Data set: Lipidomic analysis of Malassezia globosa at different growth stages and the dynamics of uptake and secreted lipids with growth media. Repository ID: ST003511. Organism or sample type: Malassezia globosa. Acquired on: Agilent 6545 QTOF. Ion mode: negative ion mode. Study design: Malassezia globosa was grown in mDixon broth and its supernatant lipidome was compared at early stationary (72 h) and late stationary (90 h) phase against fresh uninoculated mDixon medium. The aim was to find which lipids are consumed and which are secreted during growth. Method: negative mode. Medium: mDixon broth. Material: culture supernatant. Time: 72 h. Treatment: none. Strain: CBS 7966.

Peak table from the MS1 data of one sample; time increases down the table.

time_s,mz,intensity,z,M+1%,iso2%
759,219.049,9.8e2,-,-,-
759,248.024,2.2e3,-,-,-
760,102.005,9.2e2,-,-,-
760,112.007,1.2e3,-,-,-
762,175.874,9.6e2,-,-,-
763,246.026,1.4e3,-,-,-
763,163.004,1.0e3,-,-,-
763,443.349,8.9e2,-,-,-
764,159.024,1.0e3,-,-,-
765,459.314,9.8e2,-,-,-
767,139.007,1.5e3,-,-,-
767,697.503,9.2e2,-,-,-
767,159.022,9.9e2,-,-,-
768,955.970,2.0e3,-,-,-
768,201.056,9.9e2,-,-,-
769,105.017,1.6e3,-,-,-
769,218.014,1.0e3,-,-,-
769,262.039,9.4e2,-,-,-
771,189.022,9.0e2,-,-,-
771,109.041,1.3e3,-,-,-
772,173.010,1.2e3,-,-,-
773,119.025,9.5e2,-,-,-
773,335.012,9.0e2,-,-,-
773,129.004,9.0e2,-,-,-
774,658.541,9.7e2,-,-,-
774,723.520,1.2e3,1,40,-
775,699.539,9.9e2,-,-,-
775,116.929,1.1e3,-,-,-
777,128.999,1.4e3,-,-,-
777,193.011,1.2e3,-,-,-
779,136.863,9.0e2,-,-,-
779,247.061,1.4e3,-,-,-
780,104.001,1.2e3,-,-,-
780,957.966,9.5e2,-,-,-
780,246.066,9.6e2,-,-,-
781,443.350,1.1e3,-,-,-
781,218.013,1.1e3,-,-,-
782,200.025,9.5e2,-,-,-
783,309.175,9.1e2,-,-,-
783,629.517,1.5e3,1,61,-
783,460.315,9.9e2,-,-,-
784,219.029,1.3e3,-,-,-
784,177.001,1.3e3,-,-,-
784,459.315,9.3e2,-,-,-
785,182.988,1.4e3,-,-,-
785,172.830,1.3e3,-,-,-
785,335.013,9.0e2,-,-,-
786,177.002,1.5e3,-,-,-
786,337.207,8.9e2,-,-,-
787,221.024,1.3e3,-,-,-
788,175.021,1.4e3,-,-,-
788,246.064,9.2e2,-,-,-
789,284.269,1.2e3,-,-,-
790,175.873,1.2e3,-,-,-
790,113.003,2.0e3,-,-,-
790,201.056,9.2e2,-,-,-
791,220.028,1.2e3,-,-,-
791,116.929,1.0e3,-,-,-
792,245.030,9.9e2,-,-,-
792,265.149,9.4e2,-,-,-
792,159.022,9.3e2,-,-,-
792,173.010,1.3e3,-,-,-
793,107.025,1.1e3,-,-,-
794,233.030,1.1e3,-,-,-
794,335.011,1.0e3,-,-,-
794,134.894,1.1e3,-,-,-
796,1004.232,1.1e3,-,-,-
796,1033.239,9.1e2,-,-,-
797,218.031,1.6e3,-,-,-
798,473.402,1.6e3,-,-,-
798,230.014,1.3e3,-,-,-
799,139.007,1.4e3,-,-,-
799,159.023,9.8e2,-,-,-
799,129.003,9.1e2,-,-,-
800,177.001,1.4e3,-,-,-
800,129.021,2.3e3,-,-,-
800,104.997,2.0e3,-,-,-
800,959.241,1.9e3,1,68,58
801,116.929,1.1e3,-,-,-
801,102.005,8.9e2,-,-,-
801,123.902,1.5e3,-,-,-
801,220.027,1.1e3,-,-,-
802,165.041,1.5e3,-,-,-
803,1094.251,9.2e2,1,82,51
803,235.023,1.1e3,-,-,-
803,245.028,1.1e3,-,-,-
803,128.002,1.1e3,-,-,-
804,239.060,9.2e2,-,-,-
804,206.014,1.2e3,-,-,-
804,193.011,9.8e2,-,-,-
804,174.024,1.5e3,-,-,-
805,107.025,9.4e2,-,-,-
806,104.001,1.0e3,-,-,-
806,109.041,1.0e3,-,-,-
807,202.998,9.0e2,-,-,-
808,190.020,1.5e3,-,-,-
809,156.014,1.2e3,-,-,-
809,201.056,9.5e2,-,-,-
809,185.011,9.4e2,-,-,-
809,173.028,9.1e2,-,-,-
810,275.020,9.3e2,-,-,-
811,221.024,1.1e3,-,-,-
812,119.025,1.0e3,-,-,-
812,163.004,9.6e2,-,-,-
812,172.830,1.2e3,-,-,-
813,221.007,1.1e3,-,-,-
813,247.024,1.5e3,-,-,-
813,339.328,9.7e2,-,-,-
813,246.065,1.0e3,-,-,-
814,245.029,1.1e3,-,-,-
814,247.027,1.0e3,-,-,-
816,293.180,1.6e3,-,-,-
816,193.011,9.0e2,-,-,-
817,219.012,1.0e3,-,-,-
817,159.023,1.2e3,-,-,-
818,145.016,9.0e2,-,-,-
818,159.032,1.0e3,-,-,-
819,415.321,9.2e2,-,-,-
820,274.023,9.9e2,-,-,-
821,160.009,1.2e3,-,-,-
821,337.207,9.7e2,-,-,-
821,218.014,1.0e3,-,-,-
824,129.001,1.0e3,-,-,-
824,155.017,9.0e2,-,-,-
826,128.998,1.3e3,-,-,-
826,417.326,9.3e2,-,-,-
828,156.014,1.6e3,-,-,-
828,105.018,1.6e3,-,-,-
828,139.007,1.3e3,-,-,-
828,915.216,9.8e2,-,-,-
829,582.514,1.1e3,-,-,-
829,160.010,9.7e2,-,-,-
830,230.015,1.3e3,-,-,-
831,415.321,1.1e3,-,-,-
831,168.836,1.1e3,-,-,-
831,218.014,9.5e2,-,-,-
831,217.036,9.2e2,-,-,-
832,1095.858,1.5e3,1,77,-
832,119.025,9.3e2,-,-,-
832,473.313,1.1e3,-,-,-
832,159.022,1.0e3,-,-,-
833,234.026,1.6e3,-,-,-
833,142.924,1.1e3,-,-,-
833,233.029,9.2e2,-,-,-
833,513.329,1.6e3,-,-,-
833,219.049,1.4e3,-,-,-
834,185.011,1.0e3,-,-,-
834,1008.901,9.0e2,-,-,-
835,247.024,1.4e3,-,-,-
835,1007.900,1.2e3,-,-,-
835,246.027,1.5e3,-,-,-
836,250.021,9.7e2,-,-,-
836,128.999,1.5e3,-,-,-
836,231.012,1.2e3,-,-,-
836,245.029,9.3e2,-,-,-
837,221.024,1.3e3,-,-,-
837,175.873,1.1e3,-,-,-
837,263.036,9.5e2,-,-,-
837,1033.917,9.0e2,-,-,-
839,116.929,1.0e3,-,-,-
839,176.005,1.1e3,-,-,-
840,218.032,1.2e3,-,-,-
841,217.035,1.0e3,-,-,-
842,532.320,1.0e3,-,-,-
842,159.023,9.3e2,-,-,-
844,220.014,9.7e2,-,-,-
844,529.325,9.4e2,-,-,-
844,218.929,1.4e3,-,-,-
845,172.831,1.2e3,-,-,-
845,193.012,9.4e2,-,-,-
846,160.009,1.1e3,-,-,-
847,443.351,1.0e3,-,-,-
847,173.011,1.0e3,-,-,-
847,162.007,9.4e2,-,-,-
848,112.007,1.4e3,-,-,-
848,147.065,1.1e3,-,-,-
848,517.323,1.1e3,-,-,-
848,415.323,1.0e3,-,-,-
849,219.028,1.6e3,-,-,-
849,220.027,1.1e3,-,-,-
849,139.007,9.4e2,-,-,-
851,529.321,1.0e3,-,-,-
852,721.456,8.9e2,-,-,-
852,118.997,1.0e3,-,-,-
853,247.025,1.3e3,-,-,-
854,220.028,9.6e2,-,-,-
854,161.004,1.2e3,-,-,-
854,221.024,9.0e2,-,-,-
855,123.902,1.8e3,-,-,-
855,116.928,1.2e3,-,-,-
855,219.029,1.3e3,-,-,-
857,255.234,9.8e2,-,-,-
858,159.022,9.0e2,-,-,-
858,473.312,9.1e2,-,-,-
859,161.025,9.8e2,-,-,-
859,339.327,9.5e2,-,-,-
859,185.010,9.4e2,-,-,-
859,163.003,9.8e2,-,-,-
860,189.022,9.4e2,-,-,-
861,559.331,1.4e3,-,-,-
